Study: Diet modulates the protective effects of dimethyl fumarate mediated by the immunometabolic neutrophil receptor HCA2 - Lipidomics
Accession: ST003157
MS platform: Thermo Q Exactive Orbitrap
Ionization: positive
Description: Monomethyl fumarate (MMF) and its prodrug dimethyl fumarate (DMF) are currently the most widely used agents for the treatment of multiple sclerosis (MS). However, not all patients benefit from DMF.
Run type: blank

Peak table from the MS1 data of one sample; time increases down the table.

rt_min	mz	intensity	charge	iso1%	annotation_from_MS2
21.86	946.875	8.4e5	1	72
21.86	717.696	4.0e5	-	-
21.88	1337.261	1.2e7	-	-
21.88	2652.567	3.2e6	-	-
21.88	920.858	1.5e6	1	71
21.88	689.692	6.0e5	-	-
21.88	628.371	5.0e5	-	-
21.88	1375.339	4.7e5	-	-
21.88	509.471	3.4e5	-	-
21.91	1347.330	1.4e6	1	100
21.95	663.450	8.9e5	-	-
21.95	902.813	5.2e5	-	-	TG 54:3, C57H104O6 [M+NH4]+
21.95	1352.286	4.8e5	-	-
21.99	908.860	3.5e6	1	63
21.99	934.877	1.8e6	1	67	C59H116NO6+
21.99	960.892	8.9e5	1	70	C61H118NO6+
22.02	913.817	9.1e5	1	69
22.02	939.833	4.6e5	-	-
22.11	922.880	1.3e6	1	66	C58H116NO6+
22.11	948.896	8.2e5	1	70	TG 57:1, C60H114O6 [M+NH4]+
22.11	927.836	4.7e5	1	66
22.11	953.852	3.0e5	1	65
22.13	974.911	3.3e5	1	67
22.27	936.898	1.3e6	1	67
22.27	941.854	5.5e5	1	65
22.29	962.914	6.3e5	1	70
22.29	988.929	2.9e5	1	69
22.29	967.870	2.6e5	1	61
22.36	976.930	3.7e5	1	71
22.38	950.914	8.2e5	1	65	TG 57:0, C60H116O6 [M+NH4]+
22.40	955.870	3.2e5	1	63
22.56	964.930	5.6e5	1	69
22.56	969.885	2.7e5	1	61
22.76	316.188	4.2e5	-	-
23.20	1020.993	2.8e5	1	73
35.38	521.512	2.6e5	-	-
36.26	464.464	6.2e5	1	35
36.26	524.522	4.8e5	-	-
36.28	608.616	3.0e5	-	-
36.28	520.527	2.7e5	1	41
36.37	580.585	3.8e5	-	-
36.40	492.496	5.7e5	-	-
36.53	552.553	5.4e5	-	-
36.75	920.839	1.0e6	1	11
36.75	566.887	9.7e5	1	9
36.75	852.852	9.4e5	1	12
36.75	702.861	9.4e5	1	10
36.75	716.877	9.2e5	1	10
36.75	580.902	9.0e5	1	8
36.75	634.874	8.9e5	1	10
36.75	988.827	8.9e5	1	22
36.75	648.890	8.5e5	1	12
36.75	784.864	8.3e5	1	12
36.75	1056.814	8.2e5	1	19
36.75	498.899	7.9e5	1	8
36.75	906.823	7.7e5	1	14
36.75	770.849	7.5e5	1	19
36.75	1124.802	7.3e5	1	16
36.75	430.912	7.3e5	-	-
36.75	838.836	7.0e5	1	22
36.75	444.928	7.0e5	1	8
36.75	974.811	6.9e5	-	-
36.75	256.299	6.5e5	1	23
36.75	512.915	6.5e5	1	8
36.75	1192.789	5.6e5	1	23
36.75	866.868	5.4e5	1	15
36.75	1042.798	5.3e5	1	19
36.75	1002.844	4.7e5	1	22
36.75	1110.785	4.7e5	1	25
36.75	1070.831	4.1e5	-	-
36.75	1138.818	3.9e5	-	-
36.75	730.893	3.7e5	-	-
36.75	1260.776	3.5e5	1	32
36.75	1206.807	3.5e5	1	27
36.75	934.856	3.4e5	1	24
36.75	798.880	3.3e5	-	-
36.75	509.883	3.1e5	-	-
36.75	594.918	3.1e5	-	-
36.75	523.898	3.1e5	-	-
36.75	1178.772	2.8e5	-	-
36.75	1328.764	2.6e5	1	32
